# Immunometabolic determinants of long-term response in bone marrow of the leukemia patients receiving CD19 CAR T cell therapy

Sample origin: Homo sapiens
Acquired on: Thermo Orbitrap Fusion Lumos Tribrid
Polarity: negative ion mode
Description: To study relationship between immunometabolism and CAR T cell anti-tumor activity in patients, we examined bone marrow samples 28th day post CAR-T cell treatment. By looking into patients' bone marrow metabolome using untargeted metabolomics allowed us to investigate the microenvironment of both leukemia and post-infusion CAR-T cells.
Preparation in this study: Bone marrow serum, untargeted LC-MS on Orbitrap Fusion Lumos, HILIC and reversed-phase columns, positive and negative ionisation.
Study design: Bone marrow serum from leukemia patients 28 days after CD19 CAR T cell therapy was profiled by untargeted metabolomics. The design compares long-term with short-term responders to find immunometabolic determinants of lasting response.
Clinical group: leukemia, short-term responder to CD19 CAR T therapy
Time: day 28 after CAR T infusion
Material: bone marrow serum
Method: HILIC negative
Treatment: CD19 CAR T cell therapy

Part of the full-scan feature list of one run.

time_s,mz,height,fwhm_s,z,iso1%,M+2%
232,98.025,2.0e5,40,-,-,-
232,714.509,1.2e5,15,1,39,-
232,245.013,8.1e4,18,-,-,-
232,626.369,6.6e4,23,-,-,-
232,179.038,2.6e5,88,-,-,-
232,118.015,8.1e4,49,-,-,-
233,75.009,5.1e5,50,-,-,-
233,199.098,1.6e5,65,-,-,-
233,121.078,1.0e5,44,-,-,-
233,200.129,9.9e4,16,-,-,-
233,331.984,8.7e4,29,-,-,-
233,122.087,6.6e4,11,-,-,-
234,622.337,7.9e4,16,-,-,-
234,257.947,7.9e4,94,-,-,-
235,223.082,1.2e5,29,-,-,-
235,193.025,6.9e4,53,-,-,-
235,189.032,1.6e5,16,-,-,-
237,165.077,2.2e5,19,-,-,-
237,598.337,1.6e5,22,-,-,-
237,163.061,1.5e5,33,-,-,-
237,119.060,9.8e4,27,-,-,-
237,243.124,6.9e4,77,-,-,-
238,191.020,4.6e5,50,-,-,-
239,286.015,3.3e5,29,-,-,-
239,464.315,6.7e4,98,-,-,-
240,199.978,7.9e4,25,-,-,-
240,315.120,7.5e4,16,-,-,-
240,151.026,7.2e5,11,1,7,-
240,103.004,4.9e5,48,-,-,-
240,206.155,1.1e5,164,-,-,-
241,215.002,2.6e5,54,-,-,-
241,295.103,3.6e5,45,1,14,-
241,222.114,2.0e5,18,-,-,-
242,71.050,1.3e5,19,-,-,-
243,167.083,8.2e4,22,-,-,-
244,393.265,1.2e5,19,-,-,-
244,347.073,4.1e5,10,1,17,-
245,116.933,1.4e5,55,-,-,-
245,341.196,1.1e5,36,-,-,-
245,591.391,6.9e4,20,-,-,-
245,232.975,6.8e4,54,-,-,-
246,211.977,1.3e5,25,-,-,-
246,134.895,5.7e5,42,-,-,-
246,179.035,2.6e5,45,-,-,-
246,136.892,1.7e5,41,-,-,-
246,88.004,1.5e5,89,-,-,-
247,239.060,4.8e5,29,-,-,-
247,291.989,1.7e5,108,-,-,-
248,366.154,2.3e5,18,-,-,-
248,319.231,8.5e4,87,-,-,-
248,325.066,4.5e5,17,-,-,-
248,363.141,2.1e5,16,-,-,-
248,199.007,8.6e4,101,-,-,-
250,227.054,7.3e4,30,-,-,-
250,181.072,1.2e6,18,-,-,-
250,200.056,3.9e5,17,-,-,-
250,304.087,1.5e5,18,-,-,-
250,243.054,9.7e4,7,-,-,-
250,123.012,7.1e4,20,-,-,-
250,94.030,6.7e4,22,-,-,-
251,112.988,4.4e5,35,-,-,-
251,116.931,2.9e5,52,-,-,-
251,243.069,2.3e5,14,-,-,-
251,245.067,2.2e5,18,-,-,-
251,244.060,1.8e5,18,-,-,-
251,174.041,1.7e5,18,-,-,-
251,245.085,1.2e5,18,-,-,-
251,178.297,1.2e5,4,-,-,-
251,359.110,1.0e5,20,-,-,-
251,487.132,1.0e5,14,-,-,-
251,243.081,8.6e4,11,-,-,-
251,738.396,7.3e4,16,-,-,-
252,114.056,1.0e5,22,-,-,-
252,111.020,5.4e5,19,-,-,-
252,152.035,2.2e5,20,-,-,-
252,82.030,1.5e5,20,-,-,-
253,121.051,1.2e6,20,-,-,-
253,160.937,1.9e5,15,-,-,-
253,122.025,1.3e5,22,-,-,-
253,114.990,7.2e4,155,-,-,-
253,153.031,6.7e4,26,-,-,-
254,412.022,1.6e5,19,1,27,-
254,182.075,8.9e4,17,-,-,-
254,414.038,6.8e4,14,-,-,-
255,328.079,1.5e5,18,-,-,-
255,327.081,9.3e4,18,-,-,-
255,112.060,8.7e4,8,-,-,-
255,122.054,7.8e4,16,-,-,-
256,303.083,1.2e6,18,-,-,-
256,110.025,5.9e5,19,-,-,-
256,243.077,2.3e5,17,-,-,-
256,160.937,2.0e5,3,-,-,-
256,353.060,1.9e5,14,-,-,-
256,360.998,1.8e5,19,-,-,-
256,282.039,1.1e5,16,-,-,-
256,245.092,7.7e4,16,-,-,-
257,122.976,1.1e6,106,-,-,-
257,246.081,8.0e5,18,-,-,-
257,113.049,3.6e5,23,-,-,-
257,140.035,1.8e5,19,-,-,-
257,364.064,1.0e5,17,-,-,-
257,200.002,7.8e4,33,-,-,-
257,555.238,6.9e4,10,-,-,-
257,209.067,6.7e4,5,-,-,-
257,251.096,7.9e4,23,-,-,-
258,357.055,1.0e6,18,1,11,-
258,99.009,2.9e5,67,-,-,-
258,537.246,2.2e5,17,-,-,-
258,155.046,1.7e5,21,-,-,-
258,359.071,1.4e5,16,-,-,-
258,589.304,7.6e4,33,-,-,-
258,379.101,3.0e5,9,-,-,-
258,334.098,2.6e5,15,-,-,-
259,116.932,2.1e5,57,-,-,-
259,247.083,1.2e5,16,-,-,-
259,326.069,7.6e4,14,-,-,-
259,305.099,8.6e5,19,1,16,-
259,84.009,1.4e5,19,-,-,-
259,140.986,7.4e4,95,-,-,-
260,178.297,1.8e5,2,-,-,-
260,223.047,1.7e5,19,-,-,-
260,381.117,9.6e4,10,-,-,-
260,654.365,9.0e4,18,-,-,-
260,112.041,7.5e4,17,-,-,-
261,281.055,7.6e5,19,-,-,-
261,280.067,8.1e4,49,-,-,-
261,308.074,4.1e5,20,-,-,-
261,217.034,1.8e5,19,-,-,-
262,631.368,1.3e5,18,-,-,-
262,327.191,6.8e4,100,-,-,-
263,283.052,2.4e5,19,-,-,-
263,282.058,7.9e4,19,-,-,-
264,135.037,2.2e5,18,-,-,-
264,127.051,1.3e5,54,-,-,-
264,372.105,1.2e5,15,-,-,-
264,293.052,1.1e5,15,-,-,-
264,658.396,1.0e5,17,-,-,-
264,656.380,1.0e5,18,-,-,-
264,284.089,9.3e5,22,-,-,-
264,245.029,4.3e5,16,-,-,-
266,277.086,9.2e5,37,1,12,-
266,136.028,2.9e5,18,-,-,-
266,285.092,1.1e5,20,-,-,-
266,313.120,7.5e4,57,-,-,-
266,303.991,9.1e4,17,-,-,-
266,234.957,7.9e4,15,-,-,-
267,92.025,6.9e5,18,-,-,-
268,630.365,4.0e5,18,-,-,-
268,149.028,2.2e5,28,-,-,-
268,266.060,8.5e4,39,-,-,-
268,239.067,7.5e4,119,-,-,-
268,311.185,7.1e4,31,-,-,-
270,178.297,1.7e5,2,-,-,-
271,230.049,2.2e5,22,-,-,-
271,178.994,1.3e5,155,-,-,-
272,257.078,5.8e5,19,1,13,-
272,237.109,1.7e5,145,-,-,-
272,581.322,1.3e5,49,-,-,-
272,179.071,7.5e4,53,-,-,-
272,240.036,1.6e5,91,-,-,-
272,474.965,1.3e5,127,-,-,-
272,213.113,1.1e5,30,-,-,-
272,135.895,6.6e4,28,-,-,-
273,217.029,5.9e5,17,-,-,-
274,585.353,1.4e5,51,-,-,-
274,193.072,1.4e5,18,-,-,-
274,253.108,9.0e4,32,-,-,-
274,253.093,6.3e5,19,1,12,-
274,194.906,3.6e5,3,-,-,-
274,196.994,7.3e4,25,-,-,-
275,205.070,2.1e5,23,-,-,-
275,202.005,1.1e5,12,-,-,-
275,299.075,6.6e4,46,-,-,-
276,403.174,8.6e4,38,-,-,-
276,153.042,7.9e4,20,-,-,-
277,186.077,6.9e4,36,-,-,-
278,196.048,3.0e5,17,-,-,-
278,87.013,1.2e5,37,-,-,-
278,169.012,3.8e5,36,-,-,-
278,253.974,6.8e4,31,-,-,-
279,178.298,1.6e5,9,-,-,-
279,256.094,1.1e5,16,-,-,-
279,265.056,7.5e5,44,-,-,-
279,290.969,1.1e5,43,-,-,-
279,251.129,9.7e4,32,-,-,-
279,315.629,6.6e4,26,-,-,-
280,149.945,9.2e4,51,-,-,-
281,159.030,1.0e5,122,-,-,-
281,198.010,7.3e4,22,-,-,-
281,146.908,7.2e4,46,-,-,-
282,171.986,1.2e5,38,-,-,-
282,128.035,1.1e5,39,-,-,-
282,531.306,1.1e5,43,-,-,-
282,356.171,9.3e4,41,-,-,-
282,285.207,7.6e4,113,-,-,-
282,225.044,7.2e4,28,-,-,-
283,255.968,1.2e6,37,1,12,-
283,232.029,8.1e5,22,1,9,-
283,584.348,2.3e5,23,-,-,-
283,178.297,1.5e5,8,-,-,-
284,197.007,8.5e5,29,-,-,-
284,610.373,8.1e5,27,1,32,8
284,608.358,6.7e5,28,1,35,-
284,607.346,2.8e5,25,-,-,-
284,264.072,1.0e5,26,-,-,-
284,380.208,8.2e4,31,-,-,-
284,596.358,8.0e4,31,-,-,-
284,195.087,8.6e5,17,1,8,-
284,89.013,1.9e5,32,-,-,-
284,283.103,8.4e4,13,-,-,-
284,115.015,7.7e4,15,-,-,-
284,158.021,7.1e4,12,-,-,-
285,87.010,8.5e5,35,-,-,-
285,209.045,4.4e5,20,1,11,-
285,632.358,9.0e4,23,-,-,-
285,288.004,7.0e4,9,-,-,-
285,201.026,6.7e4,15,-,-,-
286,583.345,1.1e6,26,-,-,-
286,606.342,8.4e5,25,-,-,-
286,160.936,2.4e5,51,-,-,-
286,630.342,1.4e5,22,1,53,-
286,135.045,8.0e4,71,-,-,-
286,212.980,6.9e4,27,-,-,-
286,556.318,7.2e4,46,-,-,-
287,112.989,3.1e5,34,1,16,-
287,580.326,6.7e4,22,-,-,-
288,315.127,1.7e5,25,-,-,-
289,114.936,1.5e5,186,-,-,-
289,83.025,9.5e4,37,-,-,-
289,165.077,1.1e6,20,1,8,-
289,170.997,1.1e5,26,-,-,-
290,102.020,1.1e5,64,-,-,-
290,290.176,7.9e4,47,-,-,-
290,209.155,7.0e4,57,-,-,-
291,407.169,1.4e5,57,-,-,-
291,225.098,1.0e5,16,-,-,-
291,284.083,7.6e4,44,-,-,-
292,147.066,1.3e5,29,-,-,-
292,142.020,9.8e4,51,-,-,-
292,156.991,8.7e4,45,-,-,-
292,313.239,7.8e4,84,-,-,-
292,194.046,1.9e5,16,-,-,-
292,198.114,9.5e4,24,-,-,-
292,530.326,6.7e4,37,-,-,-
293,147.947,1.9e5,48,-,-,-
293,257.176,8.4e4,78,-,-,-
294,508.341,6.4e5,43,-,-,-
294,612.262,1.6e5,80,-,-,-
295,602.347,4.4e5,36,1,33,-
295,265.075,2.8e5,51,-,-,-
295,532.300,1.2e5,48,1,31,-
295,132.868,7.9e4,61,-,-,-
296,177.023,6.4e5,28,1,10,-
296,179.038,3.8e5,29,-,-,-
296,604.363,2.7e5,38,1,33,-
296,159.056,2.2e5,17,-,-,-
296,200.039,2.1e5,17,-,-,-
296,269.082,1.2e5,34,-,-,-
296,173.082,1.0e5,31,-,-,-
296,226.145,6.9e4,69,-,-,-
296,187.134,6.8e4,37,-,-,-
296,506.325,6.2e5,39,1,31,-
296,500.279,5.5e5,50,1,31,-
296,557.321,5.2e5,63,1,28,-
296,530.302,3.9e5,56,-,-,-
296,568.363,2.5e5,33,-,-,-
296,636.351,2.3e5,20,1,38,-
296,524.279,1.7e5,57,-,-,-
296,509.345,1.7e5,38,-,-,-
296,178.296,1.7e5,5,-,-,-
296,528.310,1.5e5,26,-,-,-
296,499.293,9.7e4,12,-,-,-
297,436.284,1.1e5,38,-,-,-
297,554.305,9.8e4,43,-,-,-
297,123.902,2.2e5,67,-,-,-
298,291.033,1.7e5,83,-,-,-
298,103.957,9.0e4,50,-,-,-
298,219.077,9.0e4,57,-,-,-
298,584.385,1.6e5,26,-,-,-
299,288.003,7.0e4,11,-,-,-
300,161.036,1.3e5,54,-,-,-
300,111.031,1.2e5,36,-,-,-
300,576.331,9.3e4,28,-,-,-
300,197.032,8.4e4,13,-,-,-
300,226.979,7.1e4,35,-,-,-
300,504.310,8.9e5,25,1,28,-
300,581.366,6.4e5,38,-,-,-
300,154.099,2.4e5,34,-,-,-
300,178.295,1.7e5,5,-,-,-
300,196.994,1.2e5,21,-,-,-
300,526.294,1.1e5,41,-,-,-
300,194.989,9.8e4,71,-,-,-
300,494.326,7.7e4,37,-,-,-
301,478.294,7.6e5,43,1,26,-
301,498.290,2.8e5,19,-,-,-
301,217.029,2.4e5,13,-,-,-
301,178.298,1.6e5,3,-,-,-
301,125.900,8.7e4,59,-,-,-
302,267.091,7.1e4,31,-,-,-
303,569.366,7.8e4,40,-,-,-
304,482.316,2.2e5,31,-,-,-
304,502.294,1.4e5,33,-,-,-
304,537.332,1.1e5,22,-,-,-
304,554.397,9.3e4,31,-,-,-
306,120.020,1.7e5,37,-,-,-
306,380.098,8.4e4,29,-,-,-
306,552.331,5.3e5,29,1,28,-
306,540.331,2.2e5,29,1,31,-
306,202.054,1.0e5,11,-,-,-
306,97.041,9.8e4,72,-,-,-
306,566.383,9.4e4,22,-,-,-
307,110.036,7.8e4,18,-,-,-
307,164.058,3.2e5,10,-,-,-
307,598.374,2.6e5,13,-,-,-
307,178.296,1.5e5,3,-,-,-
308,168.078,8.1e4,13,-,-,-
309,280.236,1.2e5,10,-,-,-
309,599.377,9.8e4,12,-,-,-
310,109.041,9.2e5,4,-,-,-
310,95.025,7.8e5,46,-,-,-
310,554.306,7.3e4,4,-,-,-
311,341.966,4.8e5,39,-,-,-
311,185.043,1.2e5,20,-,-,-
311,287.976,7.0e4,7,-,-,-
313,106.041,6.7e5,29,1,6,-
313,344.052,1.9e5,8,-,-,-
313,215.009,1.1e5,8,-,-,-
314,342.968,7.6e4,31,-,-,-
315,540.368,1.5e5,25,1,33,-
315,279.614,1.2e5,8,2,26,-
315,509.289,9.9e4,4,-,-,-
315,527.319,9.9e4,18,-,-,-
315,435.164,8.3e4,7,-,-,-
316,467.154,5.0e5,8,1,20,-
316,416.157,1.8e5,8,1,26,-
316,225.186,1.3e5,4,-,-,-
316,787.598,2.6e5,3,1,39,-
316,789.612,1.0e5,3,-,-,-
317,177.128,5.0e5,6,1,13,-
317,687.545,1.6e5,3,1,46,-
317,522.120,1.0e5,6,-,-,-
318,759.567,1.0e6,3,1,46,-
318,526.316,3.2e5,21,-,-,-
318,137.036,1.7e5,12,-,-,-
318,747.567,1.5e5,3,1,38,-
318,685.530,1.4e5,3,1,45,-
318,517.230,1.3e5,6,-,-,-
318,223.170,9.2e4,4,-,-,-
318,175.025,6.9e4,8,-,-,-
318,202.054,1.4e5,5,-,-,-
319,733.551,4.6e5,4,1,48,12
319,731.536,1.9e5,3,1,35,-
320,269.151,1.5e5,5,-,-,-
321,452.279,8.6e5,25,1,24,-
321,603.428,2.2e5,3,1,37,-
321,226.057,1.8e5,10,-,-,-
321,285.126,1.3e5,6,-,-,-
321,262.986,1.2e5,5,-,-,-
321,154.947,7.3e4,8,-,-,-
321,601.412,8.4e4,3,-,-,-
322,232.028,1.9e5,6,-,-,-
322,310.116,1.2e5,8,-,-,-
322,197.155,8.2e4,5,-,-,-
322,172.958,1.9e5,8,-,-,-
323,236.093,4.8e5,7,-,-,-
323,477.282,3.4e5,32,-,-,-
323,335.116,2.5e5,7,1,14,-
323,209.067,1.6e5,12,-,-,-
323,165.065,8.2e4,10,-,-,-
323,538.352,6.3e5,3,1,35,-
323,223.088,3.9e5,12,-,-,-
323,464.315,2.4e5,4,1,27,-
323,457.245,1.4e5,11,-,-,-
323,163.065,1.1e5,11,-,-,-
323,114.031,8.9e4,6,-,-,-
323,73.031,8.8e4,14,-,-,-
324,157.037,6.2e5,7,-,-,-
324,248.080,1.3e5,10,-,-,-
324,450.263,8.1e4,15,-,-,-
324,334.119,7.6e4,7,-,-,-
324,142.051,7.6e4,14,-,-,-
324,202.038,7.0e4,6,-,-,-
324,251.077,3.2e5,12,-,-,-
324,369.156,3.1e5,6,1,16,-
324,447.333,2.2e5,11,1,33,-
324,186.041,2.2e5,7,-,-,-
324,143.035,1.4e5,15,-,-,-
324,327.145,1.1e5,11,-,-,-
324,307.104,9.7e4,10,-,-,-
324,330.026,6.7e4,11,-,-,-
324,173.046,6.7e4,24,-,-,-
325,332.021,1.1e6,12,1,16,-
325,217.042,8.8e5,11,1,15,-
325,206.082,6.4e5,5,-,-,-
325,207.086,6.1e5,5,1,13,-
325,419.302,1.1e5,11,-,-,-
325,351.111,7.4e4,12,-,-,-
325,652.371,7.3e4,7,-,-,-
325,227.092,6.8e4,27,-,-,-
326,206.067,2.6e5,12,-,-,-
